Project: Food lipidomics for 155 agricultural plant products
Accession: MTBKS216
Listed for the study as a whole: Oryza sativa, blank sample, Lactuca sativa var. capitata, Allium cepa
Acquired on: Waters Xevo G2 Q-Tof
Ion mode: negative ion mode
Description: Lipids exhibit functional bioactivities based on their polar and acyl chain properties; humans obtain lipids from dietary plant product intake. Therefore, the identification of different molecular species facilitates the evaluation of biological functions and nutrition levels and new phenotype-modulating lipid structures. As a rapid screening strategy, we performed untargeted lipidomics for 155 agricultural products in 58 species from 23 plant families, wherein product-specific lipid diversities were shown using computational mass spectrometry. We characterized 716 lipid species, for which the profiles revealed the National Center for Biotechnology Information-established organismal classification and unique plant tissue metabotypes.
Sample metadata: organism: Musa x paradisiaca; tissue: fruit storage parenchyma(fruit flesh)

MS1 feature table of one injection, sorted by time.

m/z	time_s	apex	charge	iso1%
670.450	415	2.9e2	-	-
858.684	415	2.8e2	-	-
134.898	415	2.0e2	-	-
672.462	415	4.2e2	-	-
1447.931	415	3.2e2	-	-
320.718	415	5.4e2	-	-
868.681	415	5.4e2	-	-
221.848	415	5.2e2	-	-
136.050	415	2.1e2	-	-
699.488	416	3.3e2	-	-
195.813	416	6.9e2	-	-
1448.971	416	3.4e2	-	-
430.637	416	2.2e2	-	-
255.823	416	5.6e2	-	-
299.202	416	5.4e2	-	-
127.055	416	4.2e2	-	-
695.468	416	3.8e2	-	-
324.718	416	2.3e2	-	-
699.512	417	2.6e2	-	-
146.879	417	2.2e2	-	-
672.468	417	2.9e2	-	-
199.808	417	3.8e2	-	-
124.052	417	2.5e2	-	-
1450.981	417	2.4e2	-	-
137.040	417	2.1e2	-	-
1422.927	417	2.2e2	-	-
1446.953	418	2.1e2	-	-
221.843	418	5.3e2	-	-
134.034	418	2.6e2	-	-
144.886	418	4.0e2	-	-
107.022	418	2.3e2	-	-
146.967	419	6.6e2	-	-
894.683	419	2.6e2	-	-
696.458	419	4.1e2	-	-
199.808	419	4.0e2	-	-
159.977	419	3.7e2	-	-
133.015	419	3.5e2	-	-
669.455	419	3.4e2	-	-
142.883	419	5.5e2	-	-
1449.962	419	5.2e2	-	-
144.882	420	4.8e2	-	-
299.207	420	5.3e2	-	-
324.713	420	2.0e2	-	-
134.039	420	5.3e2	-	-
672.475	420	4.8e2	-	-
699.495	420	2.4e2	-	-
322.717	420	6.6e2	-	-
697.484	420	4.9e2	-	-
219.849	420	4.3e2	-	-
134.893	420	2.7e2	-	-
121.043	421	3.5e2	-	-
669.444	421	4.6e2	-	-
123.058	421	3.3e2	-	-
982.660	422	3.5e2	-	-
124.052	422	2.5e2	-	-
672.465	422	4.9e2	-	-
693.442	422	2.0e2	-	-
320.718	423	5.8e2	-	-
1447.933	423	7.0e2	-	-
695.460	423	6.9e2	-	-
219.847	423	4.8e2	-	-
101.933	423	4.3e2	-	-
144.922	423	2.6e2	-	-
322.716	424	4.4e2	-	-
1449.985	424	3.3e2	-	-
231.932	424	2.5e2	-	-
136.052	424	2.0e2	-	-
299.202	424	6.1e2	-	-
1448.005	424	3.7e2	-	-
200.860	424	2.5e2	-	-
201.956	424	2.0e2	-	-
146.964	424	5.3e2	-	-
699.501	425	2.5e2	1	55
107.025	425	2.3e2	-	-
221.844	425	7.1e2	-	-
121.044	425	2.2e2	-	-
768.708	425	4.0e2	-	-
255.825	425	2.5e2	-	-
158.893	425	2.0e2	-	-
697.479	425	3.8e2	1	39
134.896	425	3.0e2	-	-
136.890	425	2.5e2	-	-
162.892	425	2.0e2	-	-
871.687	426	4.5e2	-	-
157.930	426	3.5e2	-	-
110.040	426	2.4e2	-	-
1447.960	426	5.9e2	1	65
320.724	426	3.9e2	-	-
915.727	426	3.7e2	-	-
142.881	426	2.6e2	-	-
136.051	426	2.0e2	-	-
199.809	426	5.0e2	-	-
164.839	427	2.6e2	-	-
870.686	427	4.8e2	-	-
672.481	427	2.9e2	-	-
288.762	427	2.9e2	-	-
871.706	427	2.1e2	-	-
669.454	427	5.3e2	-	-
124.052	427	2.7e2	-	-
693.446	427	2.4e2	-	-
159.894	427	2.3e2	-	-
699.493	428	2.7e2	-	-
219.842	428	5.6e2	-	-
672.459	428	3.9e2	-	-
734.465	428	3.8e2	-	-
261.900	428	3.8e2	-	-
144.881	428	5.7e2	-	-
870.710	428	4.6e2	-	-
123.056	428	2.4e2	-	-
299.206	428	7.2e2	-	-
257.822	429	2.2e2	-	-
882.699	429	5.4e2	-	-
697.469	429	4.3e2	-	-
673.485	429	3.5e2	-	-
695.466	429	4.2e2	-	-
255.822	429	2.4e2	-	-
322.709	429	3.7e2	-	-
191.035	430	2.3e2	-	-
1423.954	430	2.2e2	-	-
199.804	430	4.0e2	-	-
320.719	431	5.6e2	-	-
221.839	431	5.1e2	-	-
134.895	431	2.2e2	-	-
485.283	431	2.5e2	-	-
430.629	431	1.9e2	-	-
697.483	432	4.5e2	-	-
344.187	432	2.9e2	-	-
199.809	432	5.0e2	-	-
106.043	432	2.0e2	-	-
182.838	433	2.6e2	-	-
107.024	433	2.5e2	-	-
121.041	433	2.6e2	-	-
1450.982	434	3.1e2	1	44
1448.963	434	2.3e2	-	-
197.814	434	7.2e2	-	-
673.481	434	4.4e2	-	-
672.476	434	4.1e2	-	-
257.824	435	4.2e2	-	-
121.043	435	2.5e2	-	-
130.044	436	2.2e2	-	-
324.714	436	2.9e2	-	-
199.803	437	4.4e2	-	-
696.467	437	2.3e2	-	-
177.864	437	4.1e2	-	-
697.484	437	6.8e2	-	-
142.882	437	5.7e2	-	-
134.038	437	3.9e2	-	-
156.895	437	3.6e2	-	-
127.052	437	1.9e2	-	-
109.043	438	6.7e2	-	-
136.050	438	4.8e2	-	-
695.463	438	4.9e2	-	-
136.892	438	3.1e2	-	-
257.818	438	2.2e2	-	-
322.713	438	5.3e2	-	-
320.721	438	3.8e2	-	-
144.880	439	6.2e2	-	-
195.812	439	5.6e2	-	-
669.454	439	4.4e2	-	-
884.712	439	3.7e2	1	67
142.885	439	3.5e2	-	-
146.969	439	3.3e2	-	-
187.942	439	2.2e2	-	-
101.933	439	2.8e2	-	-
673.493	439	3.5e2	-	-
159.981	440	5.4e2	-	-
672.468	440	6.2e2	-	-
673.477	440	4.5e2	-	-
533.525	440	2.6e2	-	-
1450.975	440	2.5e2	-	-
138.018	440	2.0e2	-	-
123.059	441	3.2e2	-	-
221.837	441	2.1e2	-	-
102.933	441	4.3e2	-	-
137.033	441	2.4e2	-	-
699.483	441	3.2e2	-	-
200.858	441	2.9e2	-	-
221.841	441	5.8e2	-	-
324.714	441	3.6e2	-	-
255.822	441	2.6e2	-	-
144.881	442	6.4e2	-	-
133.016	442	2.0e2	-	-
257.826	442	3.0e2	-	-
124.052	442	2.5e2	-	-
106.037	442	2.4e2	-	-
144.921	442	2.2e2	-	-
199.804	442	4.5e2	-	-
160.841	442	2.8e2	-	-
674.483	442	2.3e2	-	-
695.462	443	5.4e2	-	-
320.719	443	4.6e2	-	-
182.840	443	2.1e2	-	-
134.033	443	2.0e2	-	-
261.893	443	2.0e2	-	-
699.495	443	4.1e2	-	-
255.820	443	3.1e2	-	-
322.713	443	5.2e2	-	-
101.935	443	2.7e2	-	-
157.933	444	2.3e2	-	-
669.458	444	3.1e2	-	-
142.884	445	4.9e2	-	-
146.965	445	2.8e2	-	-
324.714	445	1.9e2	-	-
136.053	445	2.0e2	-	-
318.722	446	1.9e2	-	-
219.847	446	6.0e2	-	-
137.020	446	2.6e2	-	-
320.715	446	2.6e2	-	-
106.039	446	4.2e2	-	-
159.977	446	2.6e2	-	-
133.014	447	6.1e2	-	-
142.880	447	3.5e2	-	-
130.042	447	2.2e2	-	-
107.025	447	4.4e2	-	-
672.462	447	4.1e2	-	-
119.027	447	2.9e2	-	-
182.840	447	4.7e2	-	-
199.809	447	4.1e2	-	-
133.040	447	2.0e2	-	-
148.050	448	2.6e2	-	-
101.929	449	2.2e2	-	-
123.058	449	3.2e2	-	-
669.442	449	6.6e2	-	-
134.895	449	5.3e2	-	-
697.470	449	4.0e2	-	-
257.823	449	2.4e2	-	-
123.052	450	2.3e2	-	-
286.753	450	4.1e2	-	-
243.954	451	2.1e2	-	-
219.850	451	5.1e2	-	-
697.479	451	4.6e2	-	-
320.720	451	4.1e2	-	-
101.936	452	3.3e2	-	-
107.025	452	4.2e2	-	-
146.967	452	3.2e2	-	-
693.463	452	2.4e2	-	-
142.883	452	4.8e2	-	-
756.439	452	3.6e2	-	-
322.715	452	4.5e2	-	-
324.715	452	4.1e2	-	-
933.734	452	2.7e2	-	-
146.875	452	2.6e2	-	-
944.768	453	2.3e2	-	-
240.872	453	2.2e2	-	-
161.053	453	2.7e2	-	-
669.454	453	4.9e2	-	-
674.472	453	4.2e2	-	-
134.035	453	2.9e2	-	-
106.041	453	4.0e2	-	-
695.465	454	5.4e2	-	-
144.882	454	3.9e2	-	-
162.840	454	3.3e2	-	-
160.841	454	2.8e2	-	-
134.896	454	2.2e2	-	-
320.718	454	5.3e2	-	-
324.721	454	2.9e2	-	-
697.469	455	3.7e2	-	-
943.755	455	2.7e2	-	-
138.019	455	2.7e2	-	-
146.963	456	3.6e2	-	-
156.978	456	3.5e2	-	-
146.968	456	2.2e2	-	-
199.808	456	4.1e2	-	-
148.052	456	2.7e2	-	-
257.821	456	2.1e2	-	-
182.842	456	2.0e2	-	-
216.882	457	2.4e2	-	-
106.041	457	4.1e2	-	-
124.051	458	5.1e2	-	-
136.052	458	4.7e2	-	-
698.476	458	3.1e2	-	-
187.940	458	3.9e2	-	-
243.900	459	2.6e2	-	-
324.721	459	2.6e2	-	-
142.881	459	5.2e2	-	-
182.836	459	3.1e2	-	-
146.964	459	2.8e2	-	-
322.714	459	5.2e2	-	-
189.857	460	1.9e2	-	-
144.880	460	5.8e2	-	-
699.486	460	2.4e2	-	-
106.041	460	2.7e2	-	-
756.435	460	2.0e2	-	-
119.946	460	2.0e2	-	-
219.841	461	4.8e2	-	-
430.624	461	2.1e2	-	-
181.938	461	2.0e2	-	-
164.837	461	1.9e2	-	-
101.932	461	2.9e2	-	-
695.455	461	2.2e2	-	-
199.802	461	6.6e2	-	-
159.973	461	2.4e2	-	-
221.843	462	5.9e2	-	-
670.450	462	2.1e2	-	-
146.970	462	2.3e2	-	-
671.475	463	6.5e2	-	-
696.475	463	2.9e2	-	-
195.812	463	7.3e2	-	-
133.009	463	3.5e2	-	-
669.442	463	3.0e2	-	-
318.713	463	2.6e2	-	-
257.817	463	2.0e2	-	-
219.842	463	6.6e2	-	-
695.473	463	2.8e2	-	-
674.487	464	2.0e2	-	-
221.850	464	3.7e2	-	-
669.458	464	3.6e2	-	-
699.498	464	2.7e2	-	-
430.633	465	2.5e2	-	-
142.882	465	6.5e2	-	-
221.844	465	4.5e2	-	-
162.893	466	3.4e2	-	-
146.966	466	3.0e2	-	-
199.807	467	5.5e2	-	-
320.722	467	6.3e2	-	-
756.428	467	1.9e2	-	-
136.050	467	2.8e2	-	-
219.847	468	5.3e2	-	-
123.051	468	2.2e2	-	-
669.449	468	6.6e2	1	54
673.489	468	3.0e2	-	-
159.974	468	2.2e2	-	-
142.880	468	5.9e2	-	-
299.200	469	6.6e2	-	-
195.809	469	6.4e2	-	-
144.884	469	4.4e2	-	-
221.842	469	3.8e2	-	-
320.716	469	6.3e2	-	-
146.969	469	5.2e2	-	-
862.688	469	5.2e2	-	-
146.963	470	2.8e2	-	-
672.463	470	4.2e2	-	-
136.045	470	2.0e2	-	-
674.495	471	2.5e2	-	-
121.036	471	2.4e2	-	-
107.025	472	3.5e2	-	-
286.762	472	3.3e2	-	-
101.932	472	3.7e2	-	-
144.880	472	6.9e2	-	-
106.040	472	3.5e2	-	-
159.975	472	3.2e2	-	-
182.836	472	2.9e2	-	-
138.018	472	2.8e2	-	-
119.022	472	2.6e2	-	-
673.487	473	5.0e2	-	-
142.883	473	4.1e2	-	-
670.448	473	4.6e2	-	-
180.859	473	3.0e2	-	-
750.631	473	2.6e2	-	-
134.034	473	3.4e2	-	-
160.890	473	2.2e2	-	-
257.823	473	1.9e2	-	-
695.473	474	5.2e2	-	-
697.486	474	6.6e2	-	-
139.004	474	2.3e2	-	-
117.052	474	2.0e2	-	-
693.446	475	3.3e2	-	-
146.963	475	2.5e2	-	-
696.467	475	2.1e2	-	-
734.467	475	2.0e2	-	-
101.930	475	6.4e2	-	-
221.839	475	6.4e2	-	-
673.475	475	4.2e2	-	-
749.619	476	4.0e2	-	-
187.942	476	2.5e2	-	-
669.434	476	3.3e2	-	-
182.835	476	3.7e2	-	-
101.933	477	3.6e2	-	-
159.974	477	2.2e2	-	-
971.799	477	5.6e2	-	-
695.460	478	4.6e2	-	-
1118.877	478	2.0e2	-	-
322.715	478	4.8e2	-	-
673.485	478	3.5e2	-	-
255.827	478	5.0e2	-	-
146.963	478	2.7e2	-	-
137.030	478	2.0e2	-	-
300.203	478	3.5e2	-	-
134.036	478	2.7e2	-	-
699.499	479	3.1e2	-	-
485.276	479	2.1e2	-	-
972.787	480	3.8e2	-	-
430.632	480	2.6e2	-	-
191.016	480	2.2e2	-	-
130.043	480	2.0e2	-	-
671.462	480	7.2e2	-	-
133.011	480	3.3e2	-	-
318.720	480	2.5e2	-	-
255.822	480	2.4e2	-	-
199.801	480	5.5e2	-	-
121.040	480	3.1e2	-	-
148.052	480	2.4e2	-	-
971.781	481	4.9e2	-	-
697.468	481	3.6e2	-	-
320.720	481	3.3e2	-	-
219.846	481	6.5e2	-	-
195.814	481	5.6e2	-	-
324.712	481	3.9e2	-	-
142.884	481	3.6e2	-	-
697.484	481	4.0e2	-	-
